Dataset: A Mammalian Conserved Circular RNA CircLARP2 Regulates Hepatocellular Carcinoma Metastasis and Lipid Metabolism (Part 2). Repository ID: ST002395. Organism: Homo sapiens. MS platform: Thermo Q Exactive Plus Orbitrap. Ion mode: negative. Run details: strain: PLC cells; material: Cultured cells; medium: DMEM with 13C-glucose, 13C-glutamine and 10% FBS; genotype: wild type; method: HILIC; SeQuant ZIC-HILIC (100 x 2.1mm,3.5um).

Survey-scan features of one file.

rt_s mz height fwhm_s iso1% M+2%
449 299.318 8.4e5 2 11 26
449 160.935 6.4e5 2 - -
449 395.230 6.2e5 2 26 -
449 132.923 5.0e5 4 - -
449 397.236 4.7e5 2 18 -
449 428.187 3.8e5 2 42 15
449 118.927 3.6e5 3 - -
449 393.223 3.5e5 2 31 -
449 199.851 3.5e5 3 - -
449 381.195 3.0e5 2 23 -
449 197.049 3.0e5 3 - -
449 363.292 2.9e5 2 35 -
449 666.453 2.8e5 2 58 41
449 399.243 2.7e5 2 - -
449 650.458 2.6e5 2 58 33
449 657.506 2.6e5 3 48 -
449 289.284 2.5e5 2 33 -
449 589.518 2.1e5 2 40 -
449 101.924 2.1e5 4 - -
449 391.216 2.1e5 2 - -
449 431.279 2.0e5 3 33 -
449 470.197 1.9e5 3 42 -
449 669.461 1.9e5 2 33 -
449 367.305 1.9e5 2 - -
449 361.285 1.8e5 3 40 -
449 287.277 1.7e5 2 28 -
449 159.939 1.7e5 2 - -
449 126.930 1.7e5 2 - -
449 114.934 6.3e5 4 - -
450 291.291 4.0e5 3 - -
450 159.979 3.2e5 5 - -
450 160.974 3.0e5 4 - -
450 793.481 1.7e5 3 - -
450 286.274 3.0e5 2 - -
450 365.298 2.5e5 3 - -
450 505.185 1.7e5 4 - -
450 433.189 1.7e5 4 - -
450 560.333 3.5e5 3 28 -
451 148.061 6.5e5 17 - -
451 323.327 2.1e5 2 - -
451 321.320 2.1e5 3 - -
451 325.333 1.8e5 2 - -
451 447.261 2.2e5 3 - -
451 379.274 2.2e5 2 27 29
452 691.189 2.2e5 3 38 -
452 334.906 9.5e5 3 12 -
452 402.894 8.1e5 3 14 -
452 226.963 5.8e5 3 - -
452 266.919 5.7e5 3 - -
452 362.938 2.9e5 3 - -
452 430.925 2.6e5 3 19 -
452 188.903 2.2e5 3 - -
453 470.881 6.1e5 2 14 -
453 538.868 4.3e5 2 18 -
453 606.856 3.4e5 2 18 -
453 498.913 1.9e5 2 - -
453 674.844 1.9e5 2 - -
453 392.865 1.9e5 3 - -
453 102.957 6.3e5 6 - -
454 399.184 2.3e5 2 25 -
454 452.247 1.8e5 2 - -
454 134.894 6.8e5 2 - -
454 383.189 4.2e5 2 - -
454 136.891 2.2e5 3 - -
454 464.878 8.2e5 37 - -
454 600.854 5.5e5 33 - -
454 146.938 3.7e5 36 - -
454 326.903 3.5e5 30 - -
454 197.049 2.9e5 3 - -
454 258.916 2.4e5 23 - -
454 102.933 1.8e5 34 - -
455 194.924 4.7e5 38 - -
455 195.033 2.4e5 3 - -
455 436.252 2.2e5 2 13 -
455 377.273 1.9e5 5 - -
455 260.916 7.2e5 38 6 -
455 190.928 6.4e5 34 - -
455 394.890 5.8e5 34 - -
455 619.445 1.8e5 3 - -
456 146.923 6.0e5 47 - -
457 532.866 5.6e5 37 - -
457 668.841 4.3e5 37 - -
457 311.287 3.9e5 2 14 -
457 466.873 3.2e5 30 11 -
457 508.304 2.6e5 9 32 -
457 148.919 2.4e5 40 - -
457 602.849 2.4e5 18 - -
457 670.837 1.7e5 6 - -
458 388.858 2.0e5 32 - -
459 102.957 8.1e5 8 - -
459 188.903 3.1e5 42 - -
459 201.859 2.2e5 28 - -
459 136.894 1.9e5 20 - -
459 835.535 1.8e5 12 - -
459 335.295 4.4e5 3 27 -
459 339.309 3.6e5 2 15 -
459 337.302 3.5e5 3 33 -
460 274.885 1.9e5 34 - -
460 861.550 3.8e5 11 - -
460 342.872 3.2e5 34 - -
460 285.877 3.1e5 35 - -
460 534.861 2.5e5 28 - -
460 804.816 1.9e5 15 - -
461 444.891 3.2e5 34 - -
461 296.890 2.6e5 34 - -
462 410.860 2.2e5 30 - -
463 262.911 2.8e5 35 - -
463 862.553 1.8e5 11 - -
464 478.847 1.8e5 15 - -
465 500.853 1.7e5 30 - -
465 102.957 7.9e5 5 - -
465 223.841 2.7e5 32 - -
467 318.875 2.1e5 29 - -
468 222.841 1.1e6 37 - -
468 312.909 8.4e5 34 - -
468 148.061 6.0e5 11 - -
468 324.877 2.3e5 29 - -
468 132.868 2.1e5 24 - -
468 386.862 3.0e5 34 - -
468 736.829 2.8e5 18 - -
468 482.837 2.1e5 29 - -
468 634.888 1.8e5 33 - -
471 102.957 8.6e5 2 - -
472 320.871 1.7e5 4 - -
472 158.892 1.7e5 45 - -
473 215.921 2.3e5 33 - -
474 782.831 3.9e5 33 - -
476 265.950 2.0e5 34 - -
476 374.906 9.9e5 45 - -
476 102.957 8.2e5 5 - -
476 430.925 3.9e5 35 - -
476 199.931 3.0e5 44 - -
476 313.909 1.9e5 33 - -
476 471.882 1.7e5 15 - -
476 376.903 3.6e5 35 - -
476 512.878 3.2e5 34 - -
476 498.913 3.0e5 34 - -
476 522.914 1.9e5 37 - -
477 102.957 7.3e5 1 - -
477 170.944 4.0e5 43 - -
477 318.952 3.0e5 48 - -
478 599.426 5.4e5 2 29 -
478 104.954 3.5e5 27 - -
478 386.940 2.1e5 36 - -
478 403.895 2.1e5 34 - -
478 578.869 8.9e5 34 - -
478 266.919 8.9e5 53 - -
478 249.964 6.4e5 58 - -
478 240.929 5.3e5 54 - -
478 362.938 4.6e5 45 - -
478 928.835 3.2e5 32 - -
478 657.889 2.9e5 30 - -
478 593.406 2.7e5 2 38 -
478 850.819 2.6e5 33 - -
478 250.964 2.5e5 57 - -
478 918.807 2.1e5 18 - -
478 460.852 1.9e5 33 - -
478 539.870 1.9e5 33 - -
478 528.840 1.8e5 33 - -
480 200.859 9.6e5 40 - -
480 226.963 8.5e5 53 - -
480 646.856 6.8e5 33 - -
480 860.848 5.9e5 18 21 -
480 714.844 5.2e5 33 - -
480 580.866 3.3e5 34 - -
480 742.831 2.6e5 32 - -
480 716.841 2.1e5 11 - -
480 469.913 1.9e5 33 - -
480 568.840 1.7e5 8 - -
481 648.854 2.4e5 33 - -
481 442.894 9.9e5 35 - -
481 606.856 6.4e5 33 - -
481 308.916 5.7e5 45 - -
481 674.843 4.7e5 32 - -
481 392.865 2.9e5 34 - -
481 596.827 1.9e5 30 - -
481 129.976 3.9e5 53 - -
481 294.950 2.7e5 44 - -
481 181.976 1.9e5 56 - -
483 717.519 3.1e5 2 38 -
483 333.938 2.9e5 35 - -
484 114.990 1.8e5 58 - -
484 196.937 1.7e5 31 - -
484 102.957 8.6e5 7 - -
484 401.925 1.8e5 34 - -
484 510.881 1.0e6 35 - -
484 537.900 1.8e5 14 - -
485 566.900 2.5e5 33 - -
485 454.927 2.0e5 27 - -
485 590.902 1.7e5 23 - -
485 148.061 6.2e5 9 - -
487 792.860 9.8e5 33 - -
487 470.881 9.4e5 34 - -
487 538.868 8.5e5 34 - -
487 521.913 4.5e5 38 - -
487 810.819 1.9e5 30 - -
487 610.445 1.8e5 2 34 -
488 725.876 1.9e5 30 - -
488 446.376 1.9e5 2 30 -
488 690.450 1.7e5 2 52 -
489 132.942 3.3e5 27 - -
490 311.295 9.9e5 2 19 -
490 341.324 6.5e5 2 20 20
490 102.957 6.1e5 1 - -
490 405.298 5.2e5 2 24 25
490 473.286 4.5e5 2 20 25
490 313.302 3.9e5 2 22 -
490 325.342 2.7e5 2 21 -
490 323.335 2.5e5 2 25 -
490 327.349 2.4e5 2 - -
490 379.283 2.3e5 3 25 -
490 609.261 2.3e5 2 30 29
490 541.273 2.1e5 2 34 30
490 315.309 2.0e5 2 - -
490 515.257 1.9e5 2 - -
491 447.270 1.8e5 2 30 -
492 117.919 3.8e5 26 - -
492 102.938 3.6e5 39 - -
492 160.974 1.8e5 51 - -
494 317.951 6.8e5 58 - -
494 736.828 1.7e5 6 - -
494 590.902 1.7e5 7 - -
494 860.848 4.4e5 7 - -
494 363.327 4.3e5 2 31 -
494 104.954 3.6e5 28 - -
494 367.340 3.2e5 2 26 -
494 365.333 2.4e5 2 21 -
494 369.347 2.1e5 3 - -
495 850.819 2.4e5 6 17 35
495 810.819 1.9e5 4 - -
496 792.860 8.3e5 7 18 -
496 102.957 8.0e5 7 - -
496 646.856 6.0e5 8 14 31
496 453.926 5.2e5 18 - -
496 714.844 4.0e5 8 16 43
496 674.843 3.8e5 7 - -
496 782.831 3.5e5 6 18 -
496 928.835 2.6e5 6 20 -
496 668.841 2.5e5 7 - -
496 742.831 2.2e5 7 28 -
496 288.953 1.7e5 10 - -
497 131.944 1.1e6 17 - -
497 385.939 4.9e5 49 - -
497 725.876 1.6e5 7 - -
497 113.989 4.0e5 59 - -
498 756.519 3.2e5 2 52 -
498 759.529 2.7e5 2 29 -
498 824.506 1.7e5 2 60 -
499 870.413 2.5e5 2 39 -
499 148.061 7.5e5 20 - -
499 734.438 5.7e5 3 39 12
499 669.461 3.8e5 3 52 -
499 802.426 2.7e5 3 54 18
499 737.448 2.0e5 3 30 -
500 117.919 3.9e5 9 - -
500 706.503 1.9e5 2 61 -
502 851.555 2.8e5 4 34 12
503 132.868 3.3e5 22 - -
504 621.437 2.7e5 2 37 -
504 355.322 2.0e5 2 31 -
504 102.957 6.7e5 9 - -
506 732.518 2.3e5 2 39 -
506 735.528 2.1e5 2 34 -
506 761.545 3.2e5 2 47 15
508 102.957 5.3e5 3 - -
508 760.492 3.0e5 2 54 -
509 117.919 2.7e5 2 - -
510 810.571 3.1e5 2 - -
510 869.528 2.5e5 2 38 19
510 134.047 2.3e5 24 - -
510 798.531 2.0e5 2 52 30
510 148.061 7.5e5 26 - -
510 811.574 4.8e5 2 46 69
510 801.540 4.1e5 2 63 23
510 809.567 3.3e5 2 - -
510 161.045 2.3e5 117 8 -
510 808.564 2.0e5 2 - -
510 879.560 1.9e5 2 52 68
510 807.561 1.9e5 2 - -
510 121.029 3.0e5 27 10 -
511 895.544 2.4e5 2 37 -
511 827.556 5.3e5 2 42 18
511 743.568 4.4e5 2 52 99
511 735.542 4.1e5 2 50 94
511 747.582 3.6e5 2 30 52
511 741.562 3.5e5 2 73 -
511 733.535 3.4e5 2 71 -
511 739.555 3.0e5 2 73 -
511 824.546 2.9e5 2 46 22
511 725.508 2.0e5 2 49 33
511 731.528 1.9e5 2 - -
511 732.532 1.9e5 2 - -
512 786.508 2.0e5 2 - -
512 758.547 3.4e5 3 - -
512 829.543 2.2e5 2 51 85
512 756.540 2.1e5 3 - -
513 761.557 6.9e5 2 54 86
513 759.551 5.9e5 3 66 -
513 751.524 5.3e5 3 49 21
513 765.570 3.3e5 2 52 71
513 757.544 3.2e5 2 - -
513 771.591 3.1e5 3 61 96
513 769.584 2.5e5 3 75 -
513 775.604 2.3e5 2 36 58
513 748.514 2.3e5 3 48 34
513 585.329 1.7e5 3 46 -
514 463.285 4.2e5 2 32 7
514 845.527 2.5e5 5 48 20
514 777.539 9.8e5 2 43 18
514 787.573 4.9e5 2 65 107
514 774.529 4.8e5 7 49 29
514 791.586 3.9e5 2 37 42
514 785.566 3.4e5 2 - -
514 786.569 3.3e5 2 - -
514 784.563 2.6e5 2 - -
514 799.613 1.7e5 2 58 91
515 787.522 6.1e5 2 43 15
515 729.568 5.4e5 2 42 96
515 727.561 3.8e5 2 45 -
515 733.582 3.3e5 2 34 36
515 725.555 2.0e5 2 49 -
516 855.509 2.2e5 2 46 15
517 755.584 7.4e5 2 47 100
517 813.538 6.7e5 3 47 13
517 759.597 5.3e5 3 34 36
517 736.493 4.6e5 3 47 19
517 753.577 4.2e5 3 56 -
517 881.526 2.2e5 3 48 -
517 751.571 2.0e5 2 60 -
517 823.572 1.9e5 3 42 95
517 739.503 1.9e5 3 50 18
519 815.596 1.8e5 2 47 -
519 803.555 7.4e5 4 46 19
519 800.545 3.6e5 6 51 29
519 871.543 2.2e5 6 48 -
519 120.066 1.7e5 9 - -
520 686.477 1.7e5 4 45 22
521 762.508 4.7e5 3 51 -
522 588.898 2.1e5 4 11 -
523 384.935 9.4e5 5 7 3
523 452.923 6.9e5 4 9 3
523 198.931 5.1e5 7 - -
523 520.910 3.9e5 4 10 -
523 238.932 2.2e5 5 - -
523 334.906 2.1e5 6 - -
523 306.919 2.0e5 4 - -
523 102.957 2.0e5 7 - -
523 226.963 1.9e5 7 - -
523 132.868 1.8e5 13 - -
523 402.894 1.7e5 5 18 -
523 596.490 2.5e5 2 40 -
523 829.571 2.6e5 4 56 28
523 826.560 1.7e5 4 - -
525 712.492 2.3e5 3 41 19
525 369.356 8.9e5 2 27 -
525 371.362 6.8e5 2 20 16
525 433.330 2.8e5 2 25 22
526 343.340 1.8e5 2 20 -
527 339.326 9.4e5 2 24 18
527 765.541 4.0e5 3 49 20
527 775.573 2.9e5 3 58 71
527 773.566 2.5e5 3 79 -
527 762.533 1.8e5 5 52 27
527 880.590 1.8e5 4 73 34
527 771.560 1.8e5 3 - -
527 772.563 1.7e5 3 - -
528 853.571 7.4e5 2 49 20
528 850.560 5.8e5 2 56 27
528 863.604 5.8e5 3 73 102
528 862.601 4.2e5 2 - -
528 861.597 4.1e5 2 - -
528 867.618 4.0e5 2 36 35
528 879.587 3.4e5 4 - -
528 791.556 3.2e5 6 41 22
528 860.594 3.0e5 2 - -
528 694.482 2.6e5 3 38 10
528 876.576 2.3e5 4 - -
528 859.591 1.9e5 2 - -
528 788.547 1.8e5 5 48 32
531 801.539 4.5e5 3 - -
531 743.585 3.6e5 3 40 -
531 741.578 2.3e5 3 50 -
532 745.591 3.4e5 3 40 74
532 802.543 1.9e5 3 - -
532 566.519 5.7e5 2 30 -
532 564.513 5.6e5 2 42 -
532 562.506 3.6e5 2 48 -
532 568.526 3.4e5 2 33 -
532 817.570 1.9e5 3 - -
532 560.499 1.7e5 2 38 -
534 772.541 1.9e5 3 - -
534 592.535 7.3e5 3 34 -
534 590.528 6.2e5 3 41 -
534 588.522 3.6e5 3 51 -
534 766.521 3.3e5 6 - -
534 586.515 1.8e5 3 50 -
534 594.542 5.0e5 3 29 -
534 830.496 2.4e5 3 58 25
534 570.466 1.8e5 3 47 35
534 596.549 1.6e5 3 29 11
